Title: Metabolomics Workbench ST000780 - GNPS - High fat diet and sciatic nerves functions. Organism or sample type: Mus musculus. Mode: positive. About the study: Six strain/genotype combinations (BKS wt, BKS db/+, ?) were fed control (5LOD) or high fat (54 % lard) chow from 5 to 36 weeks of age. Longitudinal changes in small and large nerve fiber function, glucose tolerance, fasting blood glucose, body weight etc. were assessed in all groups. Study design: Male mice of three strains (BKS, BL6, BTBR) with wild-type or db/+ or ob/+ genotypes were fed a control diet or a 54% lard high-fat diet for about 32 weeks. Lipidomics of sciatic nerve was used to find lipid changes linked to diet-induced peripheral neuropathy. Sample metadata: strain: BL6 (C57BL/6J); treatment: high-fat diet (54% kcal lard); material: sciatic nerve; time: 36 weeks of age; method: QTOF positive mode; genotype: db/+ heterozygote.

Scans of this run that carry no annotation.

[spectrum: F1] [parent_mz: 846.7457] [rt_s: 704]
mz,Height %
184.0732,3
547.4708,16
549.4869,21
573.4849,24
575.4995,33
601.5217,8
603.5289,1
661.6136,24
788.6121,4
811.7054,1
829.7216,4
846.7485,100

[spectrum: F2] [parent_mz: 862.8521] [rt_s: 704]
mz,Height %
533.5269,11
535.5413,4
561.5577,14
563.5741,87
589.5892,61
591.6052,35
845.8349,4
862.8528,100

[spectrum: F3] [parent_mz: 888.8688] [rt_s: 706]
mz,Height %
533.5276,5
561.5571,8
587.5736,4
589.5163,4
589.5900,100
591.6060,10
617.6198,23
871.8449,4
888.8680,98

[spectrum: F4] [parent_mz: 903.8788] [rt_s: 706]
mz,Height %
601.5170,4
602.5194,8
603.5321,54
604.5358,100
605.5448,5
606.5508,7
886.7862,8

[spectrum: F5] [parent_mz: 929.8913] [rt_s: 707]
mz,Height %
59.0622,7
100.1134,1
184.0727,1
339.2831,1
601.5150,3
602.5201,8
603.5319,3
604.5352,6
619.5997,3
625.5173,1
628.5384,2
629.5483,9
630.5486,18
631.5411,1
631.5632,2
631.5864,1
632.5681,7
647.6459,1
735.5909,1
864.6135,1
871.6961,3
912.8063,6
926.8443,1
929.8851,100

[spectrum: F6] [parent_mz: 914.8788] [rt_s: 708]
mz,Height %
59.0625,14
184.0774,2
559.5258,3
573.4919,2
585.5514,2
587.5810,13
589.5958,7
601.5166,11
601.5322,2
603.5369,5
615.5291,13
615.5637,3
615.6077,45
617.5458,6
617.5732,5
617.6182,53
627.5266,5
643.6321,8
855.7122,2
856.7446,3
897.8033,2
897.8580,11
897.9309,3
911.9470,2
914.8868,100

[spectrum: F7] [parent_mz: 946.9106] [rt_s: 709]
mz,Height %
577.5142,3
591.5683,5
619.5999,100
645.6107,4
647.6319,40
659.5937,15
673.6461,14
929.8862,13
946.9089,69

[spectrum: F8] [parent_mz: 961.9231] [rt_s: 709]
mz,Height %
59.0630,4
100.1132,2
603.5250,2
604.5367,3
879.7415,45
879.8281,1
903.7302,3
951.8519,3
961.9175,100

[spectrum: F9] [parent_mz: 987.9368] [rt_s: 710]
mz,Height %
59.0625,5
100.1119,1
690.6383,1
880.7577,1
902.8328,1
905.7533,24
943.7436,1
987.9334,100

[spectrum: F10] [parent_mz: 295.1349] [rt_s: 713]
mz,Height %
116.9682,56
134.9789,6
195.0356,100
196.0384,4
237.0831,99
295.1368,4

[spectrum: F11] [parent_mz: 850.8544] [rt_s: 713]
mz,Height %
549.5571,3
551.5000,40
576.5048,6
577.5161,100
577.5908,8
579.5250,3

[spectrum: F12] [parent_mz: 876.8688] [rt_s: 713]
mz,Height %
575.4995,7
576.5051,6
577.5165,100
577.5914,7
578.5186,4
579.5262,7
602.5192,5
603.5325,68
603.6026,4
605.6223,12
859.7684,5

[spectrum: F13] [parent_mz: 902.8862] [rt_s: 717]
mz,Height %
601.5165,10
602.5192,8
603.5309,100
604.5325,4
605.5443,11
885.7842,7

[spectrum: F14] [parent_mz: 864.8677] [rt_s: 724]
mz,Height %
507.5129,3
521.5265,5
535.5427,29
549.5587,6
563.5751,18
565.5186,9
577.5158,10
577.5875,10
591.5334,11
591.6049,81
605.6208,10
619.6342,4
782.5655,5
864.8693,100

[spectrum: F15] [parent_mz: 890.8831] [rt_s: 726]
mz,Height %
59.0630,2
533.5265,7
535.5434,2
547.5427,6
561.5582,17
563.5732,3
575.5744,3
589.5895,7
591.5336,11
591.6022,50
603.5322,5
603.6035,2
605.6202,3
617.5522,2
617.6210,11
619.6355,37
873.8568,2
890.8823,100

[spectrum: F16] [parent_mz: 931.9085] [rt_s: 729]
mz,Height %
59.0628,10
100.1124,6
184.0742,9
575.5710,5
576.5799,7
590.5988,4
602.5280,4
603.5300,20
604.5383,42
604.6183,4
605.5405,4
606.5497,5
621.6073,3
630.5393,6
630.5658,4
631.5628,40
631.6329,11
632.5661,78
632.6383,24
633.5751,6
634.5901,6
849.6933,4
872.6879,4
872.7208,5
873.7084,100
914.8228,6
914.8814,5
928.8993,4

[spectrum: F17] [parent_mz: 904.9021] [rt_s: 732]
mz,Height %
561.5590,8
575.5746,7
577.5157,3
602.5213,3
603.5325,49
604.5364,40
605.5453,100
605.6191,18
607.5580,4
631.5638,4
631.6380,3
633.6506,6
887.7990,5

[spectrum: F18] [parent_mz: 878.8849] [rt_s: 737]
mz,Height %
535.5455,5
549.5572,7
576.5054,4
577.5167,59
578.5208,66
579.5261,100
591.6056,5
603.5313,9
604.5362,36
605.5420,85
605.6205,11
861.7759,6

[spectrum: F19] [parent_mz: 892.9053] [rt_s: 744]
mz,Height %
59.0627,8
313.3098,1
323.1001,1
521.5310,2
535.5423,21
549.5601,25
563.5764,34
575.3807,2
577.5234,2
577.5918,6
591.5359,3
591.6105,7
592.5382,4
593.5456,6
604.5374,2
605.5427,5
605.6203,15
619.5468,1
619.6362,42
633.6514,6
647.6768,1
687.6215,2
709.6104,7
810.5970,5
827.6611,6
833.5992,10
845.6657,3
857.7104,6
875.7137,2
889.9377,2
892.9009,100

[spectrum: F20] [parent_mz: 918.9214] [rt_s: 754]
mz,Height %
59.0627,42
533.5278,6
561.5577,24
563.5753,4
575.5741,21
589.5897,19
603.5323,5
619.5623,11
619.6357,42
645.6556,6
647.6678,33
831.5815,34
836.6617,4
901.8857,5
918.9152,100

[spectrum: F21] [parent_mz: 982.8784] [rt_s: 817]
mz,Height %
100.1129,6
184.0729,2
788.6144,12
897.7172,2
982.8754,100

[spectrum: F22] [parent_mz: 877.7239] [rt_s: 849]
mz,Height %
576.5054,5
577.5170,51
578.5206,100
580.5359,3
603.5324,30
604.5358,62
692.6519,5
860.7723,5
877.7172,64

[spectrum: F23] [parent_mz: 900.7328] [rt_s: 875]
mz,Height %
184.0730,3
601.5161,100
603.5323,46
883.7719,12

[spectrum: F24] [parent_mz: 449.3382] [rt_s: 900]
mz,Height %
59.0628,96
116.9676,8
195.0356,30
196.0398,4
197.0413,5
239.0005,9
254.0946,4
254.9690,5
272.9700,4
284.9673,4
293.0034,4
345.0239,3
361.0366,9
368.3386,10
386.3464,7
388.9886,4
389.0093,3
389.0574,3
405.0272,3
414.3501,5
449.3393,100

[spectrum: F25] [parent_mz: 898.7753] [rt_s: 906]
mz,Height %
184.0731,2
207.9981,1
599.5024,20
601.5165,30
603.5350,2
713.6376,4
881.7565,10
898.7785,100

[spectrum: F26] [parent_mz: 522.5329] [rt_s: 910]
mz,Height %
59.0622,1
163.0719,1
195.0376,2
237.0833,1
270.3128,2
286.3067,1
325.1042,1
434.4330,26
448.4493,3
451.4597,4
487.3472,1
504.5212,1
505.5044,18
520.9489,1
522.5333,100

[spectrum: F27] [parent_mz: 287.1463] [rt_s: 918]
mz,Height %
59.0620,32
95.0847,8
104.9944,15
106.9650,31
113.0585,55
116.9679,61
121.1011,10
127.1083,9
128.9510,29
139.0094,25
142.0861,9
145.1066,20
146.9109,20
148.9467,9
150.9556,30
166.9830,17
166.9909,20
167.0237,35
182.9939,10
194.9892,8
195.0124,11
202.0011,11
203.1369,17
204.9602,19
205.0615,11
227.0014,11
227.0222,9
227.0387,22
227.0812,9
245.1482,13
251.1700,9
252.1995,100
270.1406,9
270.2192,15
270.2836,64
287.1434,68

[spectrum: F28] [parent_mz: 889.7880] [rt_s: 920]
mz,Height %
59.0629,6
577.5144,1
589.5150,2
590.5196,3
591.5198,1
592.5375,1
601.5198,1
602.5205,3
604.5314,1
604.5533,1
605.5366,2
616.5356,1
619.7955,1
689.6560,1
690.6452,3
704.6410,2
704.6653,7
742.4595,1
769.5133,1
782.5405,1
782.5613,1
782.5919,1
786.0246,1
790.5612,2
802.5477,3
804.5510,1
829.4776,1
829.5090,2
829.5589,1
829.8801,1
853.5632,2
866.6776,1
872.7481,1
886.9098,1
887.0123,1
889.7933,100

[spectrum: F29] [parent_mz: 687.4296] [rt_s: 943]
mz,Height %
89.0594,2
133.0849,5
217.0144,3
221.1446,3
238.9985,10
257.0616,2
259.0683,2
265.1631,3
314.9872,2
343.0072,3
355.0733,2
356.0665,3
371.0550,4
393.0344,5
414.2845,2
415.2532,2
429.0840,1
431.1016,4
432.0809,2
433.0251,9
569.3174,2
583.2480,3
609.0433,7
609.0844,2
627.0424,5
627.0616,4
627.0844,2
627.2173,2
627.2559,4
627.3075,2
635.3821,2
639.2622,2
678.9193,15
687.4311,100

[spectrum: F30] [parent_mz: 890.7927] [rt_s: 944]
mz,Height %
59.0626,4
463.2238,1
577.5124,1
589.5110,1
591.5309,11
603.5369,5
605.5389,2
617.5452,1
689.6427,1
705.5701,1
705.6360,1
705.6674,3
707.5819,1
707.6194,1
718.5848,1
743.4659,1
750.5667,2
750.8685,1
768.7617,2
770.8093,1
783.5633,1
786.7804,1
803.5547,19
805.5546,1
808.5616,2
830.5009,2
830.5515,2
830.7413,2
830.9164,1
832.5412,1
854.4919,2
854.5564,1
872.6010,1
873.7295,2
873.7738,2
890.8008,100

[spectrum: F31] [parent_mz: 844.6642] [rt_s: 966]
mz,Height %
184.0733,13
573.4881,1
659.5947,10
844.6752,100

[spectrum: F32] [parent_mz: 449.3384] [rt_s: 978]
mz,Height %
59.0628,77
116.9680,5
195.0359,29
196.0418,5
197.0420,6
221.0147,3
225.9527,3
232.9826,3
239.0005,8
253.0946,3
254.0897,3
255.0046,4
255.1367,3
255.1947,2
278.9918,2
293.0154,4
329.0013,3
329.0220,4
353.0644,3
361.0325,9
368.3295,4
368.3439,2
371.0366,4
373.0644,7
386.3501,4
388.9176,5
388.9545,3
389.0171,8
389.0503,4
389.0928,4
391.0649,2
405.0110,5
431.0065,3
431.2037,3
449.3427,100

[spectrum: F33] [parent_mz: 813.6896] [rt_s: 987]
mz,Height %
184.0736,24
207.9977,2
606.5549,1
628.5317,2
795.6789,2
813.6791,100

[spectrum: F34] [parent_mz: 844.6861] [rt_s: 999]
mz,Height %
184.0728,13
547.4727,1
573.4816,1
659.5938,11
844.6763,100

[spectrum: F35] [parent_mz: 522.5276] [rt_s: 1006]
mz,Height %
434.4349,30
451.4608,4
505.5071,19
522.5340,100

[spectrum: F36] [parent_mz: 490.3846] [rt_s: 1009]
mz,Height %
55.0565,2
83.0882,4
100.1122,63
116.9676,10
149.0259,2
195.0357,45
196.0400,23
217.0185,2
237.0824,55
238.0855,58
254.0995,2
295.1421,6
296.1389,15
430.0027,7
432.0993,4
432.1142,6
455.3379,13
473.2723,4
490.3882,100

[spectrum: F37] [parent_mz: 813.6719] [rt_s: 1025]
mz,Height %
184.0733,24
207.9972,2
606.5500,1
628.5341,3
795.6785,2
813.6811,100

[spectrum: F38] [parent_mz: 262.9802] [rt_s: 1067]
mz,Height %
82.9985,15
98.9763,4
101.0089,20
101.9506,8
104.9926,74
105.0285,3
116.9676,3
142.9760,4
143.0185,18
143.0553,30
161.0674,4
162.0070,5
180.9785,11
195.0353,5
203.0366,4
203.0767,18
203.1130,12
220.9710,3
262.9822,100

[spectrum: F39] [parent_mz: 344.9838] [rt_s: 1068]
mz,Height %
104.9929,24
180.9795,5
181.0138,25
199.0251,6
240.9185,3
241.0732,6
262.9813,100
285.0657,3
328.0825,19
344.9839,76

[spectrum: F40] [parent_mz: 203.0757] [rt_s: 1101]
mz,Height %
82.9989,100
84.0011,8
96.0709,8
98.0997,3
98.9725,6
100.9755,4
101.0085,98
101.9723,9
102.9671,5
109.0738,4
111.0040,11
119.0202,11
123.0550,7
124.0606,6
125.0277,4
125.0729,11
137.0692,6
142.9977,4
143.0185,37
143.0543,81
155.0852,17
161.0680,3
161.0964,4
161.9704,7
167.0828,13
173.1044,6
185.0925,10
185.1090,3
203.0793,4

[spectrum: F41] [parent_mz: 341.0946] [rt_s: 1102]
mz,Height %
91.0548,3
98.9754,5
101.1218,3
114.9178,2
132.9313,2
152.0607,5
158.9052,3
158.9972,9
160.9556,3
160.9913,3
165.0738,5
167.0845,3
174.9763,3
176.9400,4
192.9848,3
200.9688,3
214.9492,7
219.0180,6
219.0524,3
220.9408,14
221.0141,6
228.0944,3
229.0408,6
236.9359,8
247.0602,2
254.8548,2
255.9814,3
258.9674,6
260.9566,12
265.0606,4
281.0014,3
296.8753,4
296.9499,3
299.9539,2
300.0230,2
341.0973,100

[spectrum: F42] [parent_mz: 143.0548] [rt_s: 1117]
mz,Height %
55.0562,23
55.9603,4
67.0581,3
71.9532,19
79.0510,13
81.0476,5
82.0666,3
82.9988,100
83.0489,7
84.0018,17
84.0783,7
84.0846,6
95.0638,6
96.0709,33
97.0651,11
97.0787,30
98.9780,9
101.0095,55
101.1159,11
101.9568,13
102.0902,8
108.0780,10
111.0042,18
111.0517,6
125.0705,38
125.1019,19
126.0907,28
143.0520,9

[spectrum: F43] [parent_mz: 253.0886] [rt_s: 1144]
mz,Height %
59.0626,37
116.9681,66
134.9785,6
195.0356,100
253.0890,10
